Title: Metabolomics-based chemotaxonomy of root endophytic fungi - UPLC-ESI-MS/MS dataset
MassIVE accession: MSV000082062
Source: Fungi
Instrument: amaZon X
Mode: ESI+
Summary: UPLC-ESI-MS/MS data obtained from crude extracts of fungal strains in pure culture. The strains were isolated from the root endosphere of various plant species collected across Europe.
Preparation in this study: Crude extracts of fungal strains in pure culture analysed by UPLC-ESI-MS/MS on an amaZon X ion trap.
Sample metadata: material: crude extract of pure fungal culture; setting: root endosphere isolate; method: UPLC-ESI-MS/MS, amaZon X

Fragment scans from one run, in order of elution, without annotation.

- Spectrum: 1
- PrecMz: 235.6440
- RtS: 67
220.934 ... 79; 220.059 ... 303; 217.945 ... 84; 217.108 ... 999; 216.128 ... 69
207.085 ... 344; 199.175 ... 110; 193.041 ... 177; 191.081 ... 267; 189.895 ... 127
189.231 ... 200; 189.050 ... 384; 177.217 ... 68; 176.975 ... 97; 175.956 ... 117
175.093 ... 298; 163.117 ... 210; 159.050 ... 93; 147.094 ... 184; 123.137 ... 73
118.040 ... 112; 105.098 ... 87

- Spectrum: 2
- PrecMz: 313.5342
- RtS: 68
298.977 ... 290; 297.183 ... 999; 296.905 ... 254; 296.055 ... 464; 295.299 ... 664
294.950 ... 853; 293.892 ... 244; 285.085 ... 237; 283.960 ... 254; 271.160 ... 317
254.179 ... 292; 253.182 ... 270; 240.022 ... 248; 239.121 ... 308; 217.147 ... 422
216.063 ... 250; 191.116 ... 373; 172.990 ... 270; 135.017 ... 292; 123.067 ... 459
113.058 ... 249; 109.101 ... 995

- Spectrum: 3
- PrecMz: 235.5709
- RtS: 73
219.958 ... 249; 218.241 ... 70; 217.127 ... 999; 216.166 ... 70; 207.011 ... 237
199.098 ... 218; 193.131 ... 81; 191.027 ... 107; 190.031 ... 73; 189.168 ... 439
178.115 ... 56; 177.109 ... 71; 176.013 ... 99; 175.127 ... 303; 174.074 ... 107
173.119 ... 52; 170.933 ... 50; 163.148 ... 177; 161.076 ... 50; 159.102 ... 41
147.070 ... 47; 133.115 ... 44

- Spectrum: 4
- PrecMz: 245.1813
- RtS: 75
243.300 ... 197; 227.978 ... 195; 227.055 ... 999; 225.182 ... 340; 217.117 ... 955
216.147 ... 172; 209.058 ... 522; 202.997 ... 260; 201.031 ... 168; 199.103 ... 909
189.204 ... 143; 189.062 ... 462; 185.076 ... 387; 183.217 ... 314; 173.142 ... 290
165.169 ... 162; 162.147 ... 179; 157.056 ... 347; 143.105 ... 267; 135.028 ... 196
120.086 ... 577; 118.019 ... 180

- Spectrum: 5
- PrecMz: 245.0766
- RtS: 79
227.016 ... 443; 226.147 ... 323; 217.115 ... 640; 215.144 ... 396; 209.059 ... 465
203.201 ... 186; 203.028 ... 246; 199.146 ... 999; 197.086 ... 172; 189.048 ... 148
185.044 ... 426; 183.085 ... 465; 177.037 ... 170; 175.102 ... 202; 173.131 ... 163
171.080 ... 589; 170.094 ... 170; 158.961 ... 165; 157.023 ... 259; 145.164 ... 461
135.075 ... 670; 120.071 ... 555

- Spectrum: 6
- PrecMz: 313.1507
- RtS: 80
297.132 ... 668; 293.158 ... 666; 291.010 ... 217; 284.834 ... 195; 277.294 ... 282
277.034 ... 384; 267.144 ... 220; 265.202 ... 520; 257.202 ... 513; 237.246 ... 307
232.928 ... 230; 210.116 ... 175; 194.928 ... 382; 188.178 ... 177; 186.162 ... 379
172.175 ... 355; 171.066 ... 314; 163.120 ... 639; 151.159 ... 248; 144.866 ... 199
114.147 ... 260; 109.085 ... 999

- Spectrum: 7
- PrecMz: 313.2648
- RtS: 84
297.170 ... 804; 296.908 ... 813; 295.196 ... 658; 294.086 ... 820; 293.190 ... 990
283.081 ... 617; 280.116 ... 405; 267.111 ... 481; 257.248 ... 494; 255.241 ... 360
253.174 ... 493; 252.949 ... 899; 243.175 ... 386; 240.915 ... 560; 239.085 ... 694
237.130 ... 637; 235.173 ... 393; 215.084 ... 324; 151.105 ... 761; 143.178 ... 365
135.178 ... 409; 123.130 ... 999

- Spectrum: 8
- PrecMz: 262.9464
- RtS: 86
245.115 ... 999; 244.006 ... 136; 243.079 ... 436; 237.835 ... 213; 236.137 ... 226
235.012 ... 537; 227.126 ... 467; 221.917 ... 173; 219.968 ... 231; 217.136 ... 325
209.070 ... 414; 207.077 ... 702; 203.930 ... 136; 199.122 ... 286; 189.126 ... 317
177.056 ... 158; 175.139 ... 191; 163.085 ... 307; 161.140 ... 504; 159.129 ... 286
157.920 ... 263; 147.070 ... 424

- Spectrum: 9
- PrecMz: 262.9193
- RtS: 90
245.096 ... 999; 243.114 ... 444; 232.972 ... 197; 227.125 ... 729; 220.043 ... 161
219.044 ... 166; 217.143 ... 429; 215.140 ... 211; 207.081 ... 221; 203.166 ... 367
201.001 ... 222; 199.159 ... 702; 193.975 ... 224; 189.171 ... 492; 187.113 ... 281
177.086 ... 265; 170.981 ... 162; 161.153 ... 207; 157.093 ... 165; 147.108 ... 167
136.090 ... 177; 130.941 ... 171

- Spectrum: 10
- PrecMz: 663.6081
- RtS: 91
644.739 ... 41; 644.072 ... 71; 640.079 ... 71; 636.437 ... 50; 628.601 ... 49
619.651 ... 36; 619.291 ... 50; 618.036 ... 42; 617.067 ... 109; 616.578 ... 39
608.287 ... 200; 607.324 ... 999; 606.620 ... 40; 602.582 ... 57; 553.392 ... 50
552.701 ... 39; 552.269 ... 355; 551.280 ... 844; 517.695 ... 57; 496.229 ... 155
495.268 ... 234; 335.087 ... 57

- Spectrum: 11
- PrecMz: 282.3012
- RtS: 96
265.262 ... 451; 264.078 ... 134; 263.071 ... 527; 248.224 ... 140; 247.211 ... 600
245.196 ... 196; 231.026 ... 214; 221.043 ... 64; 220.025 ... 155; 206.124 ... 111
205.059 ... 999; 191.134 ... 86; 181.062 ... 80; 180.014 ... 104; 177.130 ... 88
163.140 ... 206; 153.011 ... 87; 149.142 ... 159; 137.124 ... 77; 133.079 ... 86
121.077 ... 87; 111.137 ... 67

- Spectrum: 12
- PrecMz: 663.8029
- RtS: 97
646.954 ... 51; 643.617 ... 51; 627.703 ... 58; 618.811 ... 46; 618.411 ... 46
614.873 ... 41; 609.299 ... 85; 608.318 ... 477; 607.315 ... 999; 596.272 ... 45
589.322 ... 49; 574.199 ... 35; 569.892 ... 37; 553.187 ... 74; 552.685 ... 49
552.284 ... 330; 551.260 ... 726; 544.171 ... 38; 517.553 ... 52; 505.506 ... 52
496.165 ... 153; 495.220 ... 204

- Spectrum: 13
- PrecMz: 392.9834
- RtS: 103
377.135 ... 715; 376.229 ... 607; 375.299 ... 220; 374.310 ... 174; 372.294 ... 199
371.718 ... 222; 371.270 ... 215; 351.784 ... 217; 335.260 ... 476; 332.099 ... 187
279.137 ... 496; 269.207 ... 636; 268.170 ... 999; 267.178 ... 177; 253.124 ... 241
251.118 ... 637; 249.159 ... 215; 247.071 ... 229; 225.218 ... 152; 195.070 ... 292
166.983 ... 501; 148.971 ... 700

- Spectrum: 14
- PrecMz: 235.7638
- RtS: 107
220.026 ... 279; 217.123 ... 999; 216.196 ... 205; 210.898 ... 87; 207.116 ... 380
201.147 ... 72; 199.138 ... 78; 193.042 ... 73; 191.131 ... 351; 189.865 ... 83
189.125 ... 356; 175.989 ... 201; 175.197 ... 183; 175.031 ... 266; 171.177 ... 84
163.131 ... 164; 161.045 ... 105; 151.128 ... 93; 135.021 ... 184; 133.131 ... 252
118.012 ... 144; 111.028 ... 71

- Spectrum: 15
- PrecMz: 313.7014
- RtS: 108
311.710 ... 133; 304.335 ... 148; 298.897 ... 169; 297.165 ... 999; 296.286 ... 501
296.061 ... 176; 295.013 ... 579; 294.045 ... 169; 286.772 ... 176; 284.303 ... 133
263.173 ... 280; 254.065 ... 265; 251.221 ... 211; 240.027 ... 150; 225.053 ... 243
206.959 ... 141; 172.164 ... 289; 171.146 ... 129; 148.935 ... 239; 130.084 ... 160
117.122 ... 179; 109.145 ... 534

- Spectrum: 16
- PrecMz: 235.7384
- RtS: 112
220.165 ... 69; 217.890 ... 193; 217.146 ... 999; 216.120 ... 149; 213.898 ... 82
208.866 ... 127; 207.014 ... 156; 199.190 ... 418; 192.951 ... 114; 191.080 ... 255
189.834 ... 86; 189.084 ... 441; 181.959 ... 71; 175.100 ... 166; 173.082 ... 81
163.098 ... 202; 162.145 ... 97; 161.130 ... 226; 143.022 ... 69; 137.130 ... 70
118.063 ... 281; 111.084 ... 85

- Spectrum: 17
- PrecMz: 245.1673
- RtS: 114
227.164 ... 999; 226.065 ... 190; 225.065 ... 512; 217.074 ... 356; 216.147 ... 106
215.087 ... 176; 209.032 ... 141; 207.133 ... 305; 201.043 ... 128; 200.119 ... 148
199.190 ... 451; 189.074 ... 214; 185.056 ... 148; 183.113 ... 232; 173.101 ... 226
171.045 ... 251; 170.115 ... 105; 163.049 ... 112; 159.086 ... 304; 147.048 ... 146
144.123 ... 108; 120.026 ... 184

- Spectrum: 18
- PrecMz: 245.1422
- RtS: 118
227.107 ... 999; 225.931 ... 110; 225.001 ... 375; 217.122 ... 548; 215.071 ... 664
209.108 ... 202; 208.913 ... 150; 203.010 ... 136; 201.064 ... 348; 199.079 ... 396
195.084 ... 167; 189.126 ... 231; 185.119 ... 213; 183.129 ... 196; 181.147 ... 152
177.084 ... 113; 171.160 ... 237; 158.995 ... 109; 157.021 ... 160; 135.126 ... 196
131.038 ... 142; 120.132 ... 704

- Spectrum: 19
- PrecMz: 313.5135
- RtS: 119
311.880 ... 700; 298.930 ... 391; 297.177 ... 729; 296.230 ... 495; 295.198 ... 681
294.965 ... 369; 293.926 ... 999; 291.772 ... 495; 288.897 ... 517; 285.177 ... 323
277.897 ... 440; 263.142 ... 508; 257.171 ... 743; 220.179 ... 292; 205.028 ... 346
172.181 ... 270; 164.178 ... 296; 163.050 ... 413; 137.122 ... 287; 124.958 ... 476
115.053 ... 515; 108.997 ... 486

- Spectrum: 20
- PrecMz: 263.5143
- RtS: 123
245.094 ... 999; 244.104 ... 118; 233.975 ... 131; 228.038 ... 197; 227.101 ... 862
220.074 ... 165; 218.089 ... 218; 217.052 ... 318; 207.106 ... 260; 199.148 ... 190
189.052 ... 381; 180.141 ... 115; 177.091 ... 137; 175.032 ... 133; 173.042 ... 153
161.148 ... 122; 158.046 ... 123; 157.106 ... 217; 147.138 ... 172; 145.093 ... 124
135.096 ... 161; 107.124 ... 185

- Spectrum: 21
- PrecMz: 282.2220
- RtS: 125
266.313 ... 83; 265.224 ... 274; 264.064 ... 89; 263.070 ... 317; 262.136 ... 98
252.164 ... 62; 248.307 ... 51; 247.225 ... 395; 245.143 ... 112; 236.981 ... 99
235.089 ... 59; 231.056 ... 101; 221.103 ... 107; 220.104 ... 112; 205.965 ... 85
205.065 ... 999; 180.026 ... 167; 179.125 ... 53; 177.091 ... 49; 149.147 ... 51
135.116 ... 130; 121.097 ... 109

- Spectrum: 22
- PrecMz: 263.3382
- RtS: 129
245.101 ... 999; 244.117 ... 165; 235.888 ... 97; 235.076 ... 224; 234.102 ... 98
227.159 ... 471; 220.100 ... 313; 219.024 ... 118; 217.009 ... 295; 209.091 ... 108
207.106 ... 307; 203.079 ... 154; 199.129 ... 189; 185.071 ... 213; 183.194 ... 101
177.090 ... 137; 163.098 ... 140; 161.110 ... 252; 159.140 ... 148; 151.072 ... 105
135.172 ... 166; 123.125 ... 196

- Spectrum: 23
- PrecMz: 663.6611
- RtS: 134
654.567 ... 67; 645.625 ... 79; 643.617 ... 84; 617.009 ... 71; 615.780 ... 95
608.320 ... 411; 607.302 ... 999; 601.755 ... 84; 599.678 ... 65; 596.886 ... 74
591.041 ... 77; 573.805 ... 107; 568.585 ... 83; 557.854 ... 72; 553.208 ... 147
552.296 ... 723; 551.997 ... 70; 551.381 ... 188; 551.191 ... 770; 497.194 ... 162
496.197 ... 160; 495.289 ... 320

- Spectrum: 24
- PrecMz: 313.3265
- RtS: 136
296.296 ... 142; 295.201 ... 325; 294.866 ... 134; 293.917 ... 999; 285.053 ... 153
269.905 ... 157; 267.037 ... 246; 263.275 ... 210; 258.237 ... 236; 253.115 ... 134
252.273 ... 146; 248.053 ... 134; 219.138 ... 428; 203.180 ... 149; 195.054 ... 140
189.965 ... 120; 125.120 ... 173; 124.140 ... 235; 123.164 ... 568; 112.053 ... 211
109.030 ... 150; 101.053 ... 197

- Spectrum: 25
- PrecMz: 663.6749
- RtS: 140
645.855 ... 97; 644.731 ... 97; 644.422 ... 50; 643.886 ... 50; 617.672 ... 50
615.745 ... 60; 608.389 ... 117; 608.180 ... 219; 607.825 ... 66; 607.494 ... 90
607.296 ... 947; 605.359 ... 87; 603.656 ... 67; 601.629 ... 52; 589.866 ... 58
553.186 ... 105; 552.233 ... 432; 551.235 ... 999; 500.055 ... 91; 497.254 ... 73
496.261 ... 193; 495.289 ... 351

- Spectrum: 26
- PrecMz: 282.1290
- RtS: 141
265.293 ... 432; 263.257 ... 268; 263.034 ... 334; 262.015 ... 101; 248.149 ... 119
247.230 ... 238; 245.146 ... 131; 241.946 ... 67; 235.000 ... 69; 231.008 ... 74
220.085 ... 118; 206.098 ... 192; 205.084 ... 999; 180.214 ... 60; 180.051 ... 254
165.147 ... 68; 163.172 ... 91; 149.196 ... 131; 135.117 ... 81; 125.119 ... 143
111.151 ... 78; 109.119 ... 64

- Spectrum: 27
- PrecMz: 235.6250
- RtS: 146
220.041 ... 607; 217.232 ... 271; 217.050 ... 999; 216.114 ... 285; 207.027 ... 643
199.125 ... 371; 192.969 ... 199; 191.086 ... 365; 189.910 ... 323; 189.089 ... 632
175.987 ... 377; 175.148 ... 144; 163.113 ... 451; 161.023 ... 184; 159.982 ... 238
159.105 ... 149; 157.164 ... 380; 147.051 ... 244; 145.147 ... 142; 143.157 ... 139
136.993 ... 247; 121.089 ... 137

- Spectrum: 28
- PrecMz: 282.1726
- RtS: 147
266.134 ... 72; 265.215 ... 494; 264.003 ... 62; 263.092 ... 625; 261.867 ... 64
253.240 ... 60; 248.230 ... 104; 247.173 ... 231; 245.115 ... 204; 237.009 ... 72
236.053 ... 73; 231.084 ... 181; 221.087 ... 66; 220.007 ... 120; 206.052 ... 191
205.085 ... 999; 180.058 ... 207; 163.161 ... 83; 153.088 ... 104; 149.109 ... 80
135.054 ... 96; 123.096 ... 61

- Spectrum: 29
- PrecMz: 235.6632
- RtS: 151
219.977 ... 95; 218.991 ... 81; 217.133 ... 999; 216.159 ... 81; 210.928 ... 62
206.968 ... 198; 199.112 ... 144; 191.015 ... 192; 189.813 ... 81; 189.115 ... 340
177.097 ... 77; 176.106 ... 75; 175.886 ... 115; 175.160 ... 136; 174.133 ... 89
173.084 ... 69; 163.178 ... 238; 161.145 ... 148; 160.923 ... 77; 133.146 ... 79
123.064 ... 359; 109.125 ... 67

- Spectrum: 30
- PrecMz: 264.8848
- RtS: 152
247.153 ... 139; 246.075 ... 150; 245.097 ... 999; 236.084 ... 150; 229.127 ... 138
227.100 ... 647; 220.015 ... 130; 217.098 ... 412; 207.054 ... 198; 203.030 ... 124
199.112 ... 357; 195.082 ... 181; 189.085 ... 196; 185.063 ... 153; 176.983 ... 143
173.064 ... 237; 163.032 ... 205; 161.074 ... 281; 149.000 ... 239; 145.004 ... 154
121.126 ... 141; 119.087 ... 195
